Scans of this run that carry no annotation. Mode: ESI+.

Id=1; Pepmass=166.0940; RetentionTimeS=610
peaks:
83.0604,"8"
95.0849,"3"
124.0872,"100"
125.0747,"9"
150.0659,"3"
166.0975,"70"

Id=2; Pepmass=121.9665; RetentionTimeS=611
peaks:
106.0612,"10"
121.9660,"100"

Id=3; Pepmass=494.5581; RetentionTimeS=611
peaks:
80.9481,"3"
98.9855,"4"
165.0921,"4"
188.9598,"3"
195.1242,"3"
200.0866,"3"
290.9835,"3"
348.0345,"4"
368.8060,"4"
377.2536,"3"
386.9783,"4"
414.9737,"4"
422.3461,"3"
425.6693,"8"
435.2680,"5"
447.2491,"3"
449.2079,"4"
451.9872,"3"
492.5571,"5"
494.5639,"100"

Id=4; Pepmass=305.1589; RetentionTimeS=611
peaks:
87.9755,"10"
152.0096,"4"
155.9622,"11"
168.0352,"4"
190.0187,"9"
212.1040,"4"
212.2380,"15"
249.1392,"4"
253.1697,"5"
303.1033,"4"
303.1410,"4"
305.1566,"100"

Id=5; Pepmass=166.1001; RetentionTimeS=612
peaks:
123.0844,"6"
124.0552,"3"
124.0871,"65"
125.0810,"8"
125.1035,"3"
126.0800,"7"
148.0939,"3"
148.9410,"3"
166.0979,"100"

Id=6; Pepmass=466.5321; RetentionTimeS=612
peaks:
142.0608,"10"
149.1313,"12"
207.0423,"6"
244.1645,"7"
296.0730,"5"
312.1676,"6"
379.0973,"7"
408.2438,"10"
409.1861,"6"
411.9254,"6"
419.9178,"6"
464.2171,"13"
466.5333,"100"

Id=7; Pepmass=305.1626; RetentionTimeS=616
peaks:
91.0555,"64"
168.0352,"60"
190.0197,"100"
206.0915,"43"
206.1333,"83"
212.2285,"67"
212.2505,"100"
213.2349,"60"

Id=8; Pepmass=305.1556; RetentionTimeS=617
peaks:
91.0574,"5"
91.9810,"3"
184.9881,"4"
190.0197,"5"
212.2375,"6"
213.2374,"4"
258.0126,"5"
289.1605,"6"
303.1379,"7"
305.1566,"100"

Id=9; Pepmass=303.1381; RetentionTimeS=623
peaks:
91.0543,"100"
170.1025,"46"
190.0220,"84"
212.2419,"77"
301.1257,"44"

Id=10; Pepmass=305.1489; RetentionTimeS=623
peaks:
87.9787,"16"
150.0270,"21"
168.0426,"27"
190.0183,"38"
212.2413,"100"
225.1029,"15"
258.0015,"15"
303.1358,"39"

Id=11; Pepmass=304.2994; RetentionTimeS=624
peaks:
91.0492,"13"
92.0564,"14"
104.9993,"13"
147.0144,"13"
148.0119,"9"
168.0358,"27"
169.0351,"12"
170.0303,"9"
180.0280,"14"
190.0207,"52"
213.2458,"13"
258.0044,"17"
258.1634,"18"
302.2661,"8"
302.2966,"11"
304.3020,"100"

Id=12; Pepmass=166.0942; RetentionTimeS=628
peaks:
83.0613,"7"
86.0505,"4"
107.0746,"4"
123.0939,"7"
124.0871,"65"
125.0781,"6"
126.0688,"5"
148.0872,"6"
149.0823,"7"
166.0980,"100"

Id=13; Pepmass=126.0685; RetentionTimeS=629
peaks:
84.0453,"11"
124.0872,"23"
126.0695,"100"

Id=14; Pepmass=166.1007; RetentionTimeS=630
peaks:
81.0465,"4"
90.9743,"3"
122.0689,"6"
122.0861,"4"
124.0867,"100"
125.0835,"8"
138.0845,"4"
148.0913,"5"
149.0957,"5"
166.0984,"94"

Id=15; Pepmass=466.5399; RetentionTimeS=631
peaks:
105.0050,"6"
113.0743,"7"
288.8790,"6"
318.9857,"5"
330.0205,"6"
331.1506,"5"
407.2375,"7"
464.3089,"5"
466.5350,"100"

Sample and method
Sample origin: Homo sapiens
Instrument: maXis impact HD
Study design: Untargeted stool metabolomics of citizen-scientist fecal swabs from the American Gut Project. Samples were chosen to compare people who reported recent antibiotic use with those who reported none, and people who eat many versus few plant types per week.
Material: stool (fecal swab)
Extract: 90% ethanol-water
Method: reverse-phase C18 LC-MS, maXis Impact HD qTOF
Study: American Gut Phase 1 - Metabolomics
MassIVE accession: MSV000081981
